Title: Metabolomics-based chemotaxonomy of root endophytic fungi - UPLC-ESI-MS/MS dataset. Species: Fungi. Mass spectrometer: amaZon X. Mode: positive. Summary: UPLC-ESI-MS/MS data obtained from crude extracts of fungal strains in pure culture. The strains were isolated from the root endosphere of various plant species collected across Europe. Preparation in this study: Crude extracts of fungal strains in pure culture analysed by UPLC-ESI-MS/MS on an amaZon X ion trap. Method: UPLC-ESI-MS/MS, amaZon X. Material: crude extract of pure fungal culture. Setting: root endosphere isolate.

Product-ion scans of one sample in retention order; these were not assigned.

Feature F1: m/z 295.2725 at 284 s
276.1179	999
278.0574	612
199.0199	530
277.0915	326
171.1170	232
276.1960	206
218.1476	184
157.0846	166
204.0434	154
229.8969	148
181.9589	136
220.0640	130
179.0612	125
253.0537	117
206.0438	110
159.0532	107
149.0218	102
133.0218	99

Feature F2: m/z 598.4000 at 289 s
358.0950	999
359.1075	207
326.0689	158
538.2025	104
328.0803	98
310.0983	94
356.1106	82
568.1959	69
327.0688	67
550.1862	67
579.1895	45
580.1930	45
539.2236	44
296.0860	42
581.1914	39
567.2350	38
250.0459	34
292.1285	32

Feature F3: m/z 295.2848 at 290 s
277.1483	999
276.1449	776
278.0300	575
265.1064	307
184.8766	241
275.1058	197
159.0408	184
259.0389	182
216.2406	160
249.0209	159
137.1168	144
205.0559	125
262.0845	122
278.2816	120
177.0253	118
223.1466	114
272.2293	113
268.2091	110

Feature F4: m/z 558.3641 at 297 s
360.1537	999
361.1419	223
540.1425	203
541.1482	120
539.0724	62
524.1005	36

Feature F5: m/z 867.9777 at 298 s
850.4930	999
851.4183	554
866.4265	103
862.4089	101
722.4039	55
850.7211	48
865.4139	30

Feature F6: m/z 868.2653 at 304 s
866.4702	999
850.4700	169
851.4248	86
723.4155	72
722.4345	57

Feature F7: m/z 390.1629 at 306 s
342.0478	999
327.0658	334
343.0744	254
299.0533	251
309.0159	247
343.9986	236
372.0655	231
281.0855	177
371.0844	125
341.0642	125
326.1123	109
311.0842	109
355.2449	94
297.0540	91
373.1206	77
374.1637	75
370.8163	73
345.0060	70

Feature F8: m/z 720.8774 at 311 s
576.3431	999
574.2974	730
575.2695	605
704.4082	547
412.3184	518
577.2834	252
414.2994	250
413.3175	228
701.1947	106
703.1614	98
701.8828	71
574.6067	67
575.4641	65
705.3328	60
397.2874	57
396.3598	56
395.3127	54
394.1442	53

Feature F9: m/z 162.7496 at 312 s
119.1145	999
107.1117	299
135.1154	182
121.0225	118
120.1003	88

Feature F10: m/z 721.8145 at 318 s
576.3240	999
577.3226	484
414.3174	393
415.3376	116
578.3254	99
396.3069	63
398.3319	50
705.3737	49
704.1047	37

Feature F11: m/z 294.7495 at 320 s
263.1367	999
178.1035	290
160.1185	207
276.0948	186
277.0304	173
275.0802	165
177.0956	161
179.1306	116
219.1280	111
239.0914	98
188.0812	95
171.1235	90
205.0523	80
132.0860	77
278.1418	76
226.1342	67
277.1594	65
272.0799	63

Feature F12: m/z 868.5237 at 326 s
850.4813	999
851.4594	470
866.4963	295
722.4318	263
723.3959	217
724.3449	96
378.2914	93
414.3393	79
412.3055	41
379.3370	37
720.3806	35
394.3297	35

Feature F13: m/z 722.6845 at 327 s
704.3983	999
705.3931	298
576.3391	220
378.2735	179
577.3256	178
720.3306	167
706.3127	165
578.2735	131
396.3468	104
414.2758	101
636.1691	91
398.3705	84
467.1249	67
466.0929	63
402.1241	56
658.1151	52
415.3497	38
465.2204	37

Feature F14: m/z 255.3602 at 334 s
219.1469	999
226.1778	943
124.1168	791
236.1459	629
237.9289	613
178.1464	501
213.9280	467
194.0222	380
238.2784	297
209.9893	248
190.8976	230
166.9987	158
237.2666	105
208.2050	87
219.8314	69

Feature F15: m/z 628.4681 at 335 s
356.0554	999
374.0581	978
549.1751	437
547.1508	414
565.2292	279
376.0598	275
564.9955	262
447.0565	246
375.0719	219
529.1448	193
566.1620	191
313.0531	127
293.0797	125
320.0710	105
275.0803	104
608.9145	100
277.0187	100
464.1505	98

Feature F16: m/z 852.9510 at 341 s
706.4458	999
707.4011	919
708.4399	383
398.3120	341
399.3620	168
400.3574	56

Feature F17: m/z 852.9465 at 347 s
706.4551	999
707.4467	932
708.4042	380
398.3513	352
399.3283	184
400.3277	74

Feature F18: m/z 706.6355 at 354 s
560.3369	999
561.3030	493
398.3600	455
704.3862	217
399.3254	173
562.2916	97
381.3116	88
450.1771	61
380.2927	58
689.3937	49
696.5532	44
643.7720	42
688.4576	41
644.1500	36
320.2434	34
403.3206	32
449.9573	32
400.3293	32

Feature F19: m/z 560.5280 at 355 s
398.2991	999
542.1925	280
544.2499	214
399.3194	202
462.0218	133
380.2360	130
543.0848	122
541.1534	117
525.0552	117
496.9996	99
431.0844	90
373.1940	90
541.8516	87
381.3331	78
530.2406	76
232.0217	69
384.2126	68
280.2717	64

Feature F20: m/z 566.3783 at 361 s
464.2178	999
508.1824	383
465.2072	343
509.2281	92
466.2180	35

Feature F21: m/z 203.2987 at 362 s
161.1304	999
133.1138	687
147.0880	321
119.1011	256
175.1193	154
159.1452	87
162.1261	68
145.1485	50
134.1035	45
148.1317	37

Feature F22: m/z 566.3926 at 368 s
548.1959	999
464.2301	358
310.0987	315
549.2020	293
508.1836	255
530.1978	235
292.0882	176
294.0836	158
518.1929	155
546.2253	147
490.1979	140
465.1986	132
547.2551	126
311.1008	113
531.2034	92
509.2017	68
293.0791	61
550.1577	61

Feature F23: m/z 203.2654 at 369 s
161.1145	999
147.1502	636
133.1381	566
175.1170	334
119.0575	297
145.1137	199
159.1542	123
162.1133	64
176.1081	44
107.0856	40
146.0654	37
117.0531	34

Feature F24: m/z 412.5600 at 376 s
394.2237	999
395.1346	907
393.1669	889
396.2547	567
366.1000	531
353.0204	515
367.2090	403
313.0877	346
351.1058	345
354.9683	292
389.0387	285
397.2037	262
368.1312	244
351.8035	234
379.0716	232
370.0181	231
251.1058	223
310.0201	219

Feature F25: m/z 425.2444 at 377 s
203.0315	999
407.2480	337
408.1535	221
378.0325	148
204.0057	127
405.1823	122
406.0920	121
364.1894	118
408.3162	111
290.0512	106
285.2091	105
296.0219	105
380.0790	103
283.1054	102
409.1432	100
263.0859	99
337.0504	84
251.1264	84

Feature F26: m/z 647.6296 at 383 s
629.2739	999
603.2409	930
604.2767	480
630.2798	323
557.2711	212
585.2466	179
601.3087	171
619.2797	105
558.2576	91
631.1968	81
575.3057	80
611.2771	61
500.2414	55
602.2908	54
612.2742	54
605.2833	52
586.2162	47
472.3295	44

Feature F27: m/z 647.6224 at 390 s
603.2800	999
629.2792	798
604.2562	290
630.2848	274
585.2979	203
557.2940	202
601.3507	175
619.3178	138
611.2721	96
586.2725	87
575.2888	78
558.2936	75
631.2697	69
605.2783	66
602.3063	55
620.2741	48
500.3639	43
612.2609	34

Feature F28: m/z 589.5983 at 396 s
322.1423	999
393.1880	794
381.1994	200
323.1837	186
209.1279	167
394.1776	164
268.1548	129
181.1694	99
294.1898	84
476.2285	56

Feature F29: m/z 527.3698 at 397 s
509.2479	999
457.1978	997
355.1382	559
510.1981	276
367.1950	212
441.1593	185
439.1554	148
353.1913	136
273.1361	131
458.1881	121
459.2990	102
440.2747	90
511.0841	86
277.1144	83
492.1910	74
278.1700	66
211.0564	66
428.3968	63

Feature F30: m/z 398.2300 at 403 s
327.2373	999
157.1288	719
383.2487	499
253.1550	427
219.1272	363
396.2743	357
173.1323	330
382.1457	303
142.1312	254
374.0179	222
246.2885	208
396.4657	201
141.1174	198
210.0099	194
133.0838	190
377.1156	189
147.1059	182
211.0901	171

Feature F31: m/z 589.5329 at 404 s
322.1437	999
393.1823	801
381.2080	209
209.0851	145
394.1234	125
322.9249	124
323.1250	117
268.1042	99
181.1516	72
476.1980	71
294.2039	53
293.1296	41
382.2011	39
293.8562	37
353.1477	30

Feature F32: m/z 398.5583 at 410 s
380.1648	999
327.2620	880
383.2407	769
253.1498	741
379.2331	708
159.1325	706
157.1071	658
381.1707	655
374.1428	600
141.1579	497
338.1456	481
334.0910	450
382.2757	402
231.1781	387
382.0428	383
337.1474	379
199.1107	336
255.1673	333

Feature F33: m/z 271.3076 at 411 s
194.9917	999
111.0002	728
211.0529	656
248.9771	531
107.0779	510
235.1631	404
241.0845	339
125.0485	286
252.2017	189
177.1465	184
221.0965	180
253.8080	178
144.9281	178
239.9910	172
247.7752	168
179.9904	167
126.0898	160
143.0985	155

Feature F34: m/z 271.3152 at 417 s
103.1034	999
251.2295	802
194.8661	530
216.1157	470
231.1153	426
251.9758	405
226.9592	398
239.0005	328
252.2161	312
212.8656	310
143.1158	305
241.0839	301
110.9578	282
102.0256	259
229.1785	223
247.9310	188
224.9905	185
145.0843	170

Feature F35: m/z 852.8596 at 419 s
707.3824	999
706.4551	932
708.4177	490
398.3212	293
399.3427	171
835.2280	91
775.8660	72
833.3178	70
850.6049	67
833.7902	63
762.4141	63
834.3699	61
829.4796	48
816.1442	43
807.0488	42
841.6804	38

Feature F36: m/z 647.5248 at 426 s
603.2806	999
629.2629	619
604.2485	316
630.2179	210
628.1847	182
601.3337	176
619.2861	171
585.2800	164
557.2296	157
631.2978	126
605.2432	90
558.2888	89
611.2177	89
602.3657	72
586.2620	72
610.1605	58
534.1995	55
620.3069	50

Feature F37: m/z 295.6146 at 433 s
279.1846	999
277.1724	662
155.0982	253
151.1176	220
263.1245	207
193.0655	206
248.0211	173
133.1459	108
125.0788	90
149.1144	85
278.0937	81
276.0845	79
137.0404	75
207.1866	73
245.1709	72
217.0184	71
215.1429	65
111.0969	63

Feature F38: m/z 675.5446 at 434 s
631.3246	999
657.3112	816
658.3423	362
632.2606	302
647.3470	201
613.3140	179
585.3053	179
629.4038	172
639.3126	108
630.4796	78
633.2816	74
659.3228	73
586.3319	62
648.3792	60
603.3091	57
614.3367	56
640.3370	44
528.3261	38

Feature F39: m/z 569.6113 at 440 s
509.2813	999
510.2491	337
353.1924	135
511.1850	52

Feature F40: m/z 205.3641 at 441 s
149.1355	999
135.1649	669
163.1368	395
121.1586	349
107.1351	146
150.1346	113
110.1483	48

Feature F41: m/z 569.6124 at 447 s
509.2872	999
510.2379	302
353.1779	113
511.2724	58

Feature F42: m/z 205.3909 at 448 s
149.1628	999
135.1198	506
163.1516	369
121.1616	315
107.1404	149
150.1458	147
177.1432	54
136.1217	50
111.1285	39

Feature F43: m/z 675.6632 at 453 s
631.3440	999
657.3229	732
632.3192	377
658.2913	280
585.2880	199
613.3344	171
647.3319	162
629.3620	136
586.3075	86
633.3116	83
639.2950	77
614.3139	65
659.3629	63
630.3667	58
603.3637	44
587.3600	40
528.3760	39
534.3472	38

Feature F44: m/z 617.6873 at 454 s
421.2163	999
322.1595	683
393.2425	281
422.2251	188
323.1557	127
409.2084	94
209.0790	90
321.7114	46
394.2703	45
181.1060	43
294.1355	40
392.8381	39
504.1397	38
296.2293	32
410.3020	31

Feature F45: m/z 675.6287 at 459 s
631.2855	999
657.3292	740
632.2650	353
658.3130	316
585.2606	191
647.3440	135
613.3181	130
629.2922	110
633.2736	91
614.2716	82
586.3696	72
659.2860	68
528.3395	68
603.2711	59
639.2543	57
630.3599	38
587.3923	34

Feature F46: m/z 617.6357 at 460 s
421.2013	999
322.1713	564
393.2376	189
534.2986	169
422.1813	131
323.1901	89
209.1348	85
409.2704	83
296.1301	73
294.0840	52
392.8563	47
394.1790	33
598.1525	30

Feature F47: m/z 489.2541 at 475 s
470.2365	999
471.2058	942
472.1785	521
323.0933	514
309.1545	476
469.3156	465
295.0922	418
277.2027	413
473.1862	346
445.2888	340
425.0382	322
427.1671	300
459.2892	300
443.0957	283
374.2281	255
442.0017	237
358.0768	214
416.1483	213

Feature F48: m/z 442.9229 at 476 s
425.2782	999
423.2458	634
424.2614	272
407.2398	233
191.2080	219
426.2029	218
405.2601	185
283.1406	88
259.1942	85
165.1593	83
408.2449	72
406.2256	67
247.1411	64
384.1421	63
261.1410	62
192.1233	55
303.1891	52
263.1321	45

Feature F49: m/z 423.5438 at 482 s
295.1296	999
351.1126	663
369.0862	660
407.2519	493
405.1942	461
341.2023	270
387.1972	186
323.1675	185
296.0583	178
163.1588	161
276.9293	157
404.2605	155
251.2511	152
389.3022	150
325.3347	149
397.3478	148
361.2612	131
223.0258	129

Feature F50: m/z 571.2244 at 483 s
555.9655	999
556.9774	281
510.9863	273
538.9999	155
512.0358	125
539.9523	63
557.9758	61
540.9299	52
513.0530	51
541.9970	44
437.1555	31

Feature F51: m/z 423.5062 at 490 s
405.2938	999
406.1991	348
407.1776	345
404.2307	312
295.1089	212
325.1587	209
387.1979	185
407.3394	178
221.1390	177
353.1390	170
215.1355	157
389.1319	143
261.1201	133
369.1453	125
351.2022	122
253.0960	116
382.1837	114
185.1139	107

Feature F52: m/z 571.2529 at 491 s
553.0057	999
555.9603	613
553.9932	383
510.9798	252
556.9463	248
538.9794	233
554.9493	227
525.0387	199
437.1188	168
539.9821	135
520.9720	131
540.9590	125
523.0007	122
521.9816	101
526.0507	92
455.1564	88
438.1655	85
511.9224	56

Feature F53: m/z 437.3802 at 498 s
303.1131	999
419.2383	583
417.2359	431
401.2190	240
420.2236	209
251.0958	186
418.2590	183
304.0717	180
277.1887	162
391.2354	123
421.1781	114
399.2940	89
390.1633	88
263.1462	86
377.1225	79
378.1614	78
393.2870	75
346.0915	74

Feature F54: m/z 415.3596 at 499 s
119.1402	999
295.0732	320
397.1946	159
133.1036	150
277.0723	128
127.0935	88
395.1949	83
279.1072	77
259.0895	72
299.0297	63
247.0361	61
151.0477	51
396.1297	45
398.1700	39
117.1431	31

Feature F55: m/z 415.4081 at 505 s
119.1297	999
295.0607	317
397.1493	173
133.1166	165
277.0581	114
259.0410	108
120.1624	105
279.1530	96
127.0466	64
247.0668	53
398.2063	51
296.0665	51
294.7770	50
145.0534	32

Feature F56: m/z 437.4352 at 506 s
303.0704	999
304.1030	140
407.1888	128
243.1586	62
377.0940	53
418.1096	49
259.0559	41
420.0490	35

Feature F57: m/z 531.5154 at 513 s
411.1167	999
307.1015	881
235.1112	787
397.1101	703
469.0176	526
279.0809	345
243.0431	299
412.1888	237
398.1117	152
308.0592	145
261.0764	136
415.1488	124
245.1487	109
333.9070	98
236.0474	93
237.1228	87
393.0752	87
396.3480	83

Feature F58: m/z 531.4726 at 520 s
397.0128	999
469.0547	953
512.1505	627
398.0065	516
514.2419	450
469.9761	264
307.1003	243
468.0485	241
513.2374	236
512.9617	210
411.1478	206
473.1245	202
467.1231	196
471.3410	183
500.0224	179
487.1877	169
395.2926	145
515.3430	137

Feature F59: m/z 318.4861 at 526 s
300.2838	999
282.2858	554
301.2897	195
283.2558	101
265.2902	61
270.2502	51

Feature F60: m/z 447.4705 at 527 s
429.2739	999
428.3295	590
430.2563	382
247.1717	300
375.2628	214
410.2829	199
411.2685	97
248.2142	86
190.0907	81
392.2539	69
310.1761	66
431.1505	62
427.8918	61
388.1091	54
318.1777	51
431.3277	44
415.1774	43
412.1986	40
